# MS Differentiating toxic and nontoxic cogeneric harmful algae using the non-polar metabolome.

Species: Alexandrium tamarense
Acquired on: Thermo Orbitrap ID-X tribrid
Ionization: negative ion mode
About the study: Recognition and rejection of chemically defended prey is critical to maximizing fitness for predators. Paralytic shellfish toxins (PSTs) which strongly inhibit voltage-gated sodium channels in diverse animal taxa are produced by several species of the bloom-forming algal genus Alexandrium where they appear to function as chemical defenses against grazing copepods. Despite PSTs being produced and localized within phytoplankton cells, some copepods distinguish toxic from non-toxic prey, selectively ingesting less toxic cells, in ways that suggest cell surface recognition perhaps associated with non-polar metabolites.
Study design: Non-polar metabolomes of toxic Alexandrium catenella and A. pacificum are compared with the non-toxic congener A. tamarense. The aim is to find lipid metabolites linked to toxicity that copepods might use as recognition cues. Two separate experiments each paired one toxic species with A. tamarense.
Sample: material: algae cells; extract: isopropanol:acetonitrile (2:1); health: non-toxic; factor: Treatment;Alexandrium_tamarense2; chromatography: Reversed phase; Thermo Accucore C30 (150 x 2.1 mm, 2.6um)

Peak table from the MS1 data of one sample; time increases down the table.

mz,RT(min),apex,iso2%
378.142,2.25,4.7e5,-
401.268,2.25,4.7e5,-
818.543,2.25,4.2e5,-
552.332,2.25,3.9e5,-
1432.811,2.25,3.7e5,-
603.430,2.25,2.9e5,-
758.439,2.25,2.4e5,-
503.352,2.26,5.6e5,-
915.515,2.26,5.5e5,-
825.444,2.26,4.8e5,-
782.470,2.26,4.1e5,-
685.398,2.26,3.6e5,-
482.350,2.26,3.5e5,-
564.354,2.26,3.4e5,-
974.585,2.26,2.5e5,-
882.574,2.26,8.7e5,-
912.935,2.26,8.4e5,-
641.406,2.26,7.2e5,-
655.477,2.26,6.3e5,-
499.401,2.26,5.9e5,-
709.490,2.26,4.5e5,-
939.536,2.26,3.9e5,-
751.443,2.26,2.6e5,-
427.380,2.26,2.5e5,-
505.391,2.26,2.1e5,-
1665.958,2.26,2.1e5,-
723.417,2.27,8.4e5,-
544.296,2.27,7.0e5,-
713.388,2.27,5.8e5,-
384.312,2.27,5.5e5,-
398.336,2.27,4.3e5,-
631.320,2.27,3.2e5,-
1033.538,2.27,2.5e5,-
769.454,2.27,2.2e5,-
447.309,2.27,2.1e5,-
557.442,2.27,2.0e5,-
1565.962,2.27,1.8e5,-
1335.827,2.28,7.4e5,-
271.228,2.28,6.5e5,-
839.564,2.28,3.4e5,-
666.467,2.28,2.2e5,-
625.341,2.28,1.9e5,-
672.388,2.29,5.1e5,-
357.264,2.29,2.6e5,-
729.491,2.30,6.6e5,-
596.380,2.30,4.8e5,-
903.515,2.30,4.6e5,-
569.348,2.30,4.5e5,-
737.521,2.30,4.4e5,-
396.320,2.30,4.2e5,-
535.402,2.30,4.2e5,-
1025.489,2.30,3.1e5,-
712.509,2.30,2.6e5,-
769.547,2.30,2.5e5,-
698.529,2.30,2.4e5,-
680.482,2.30,2.2e5,-
799.464,2.30,1.7e5,-
524.360,2.31,1.1e6,-
569.442,2.31,1.1e6,-
874.507,2.31,1.1e6,-
1017.544,2.31,9.2e5,-
409.263,2.31,9.0e5,-
555.426,2.31,8.6e5,-
593.346,2.31,7.5e5,-
629.322,2.31,6.6e5,-
385.296,2.31,6.1e5,-
447.297,2.31,6.0e5,-
599.452,2.31,5.8e5,-
753.516,2.31,5.2e5,-
624.456,2.31,5.1e5,-
989.549,2.31,5.1e5,-
693.495,2.31,4.7e5,-
589.353,2.31,4.5e5,-
755.532,2.31,4.4e5,-
723.505,2.31,4.4e5,-
725.521,2.31,4.3e5,-
373.296,2.31,4.2e5,-
811.558,2.31,4.0e5,-
635.453,2.31,4.0e5,-
767.531,2.31,3.9e5,-
377.282,2.31,3.4e5,-
783.563,2.31,3.2e5,-
498.425,2.31,3.2e5,-
654.467,2.31,3.2e5,-
471.333,2.31,3.1e5,-
834.537,2.31,3.1e5,-
823.558,2.31,3.1e5,-
797.542,2.31,2.8e5,-
594.445,2.31,2.8e5,-
699.505,2.31,2.6e5,-
740.540,2.31,2.4e5,-
670.498,2.31,2.3e5,-
1485.983,2.31,2.3e5,-
707.474,2.31,2.3e5,-
753.459,2.31,2.3e5,-
329.270,2.31,2.2e5,-
580.429,2.31,2.1e5,-
657.494,2.31,2.0e5,-
626.508,2.31,1.9e5,-
649.362,2.32,1.1e6,-
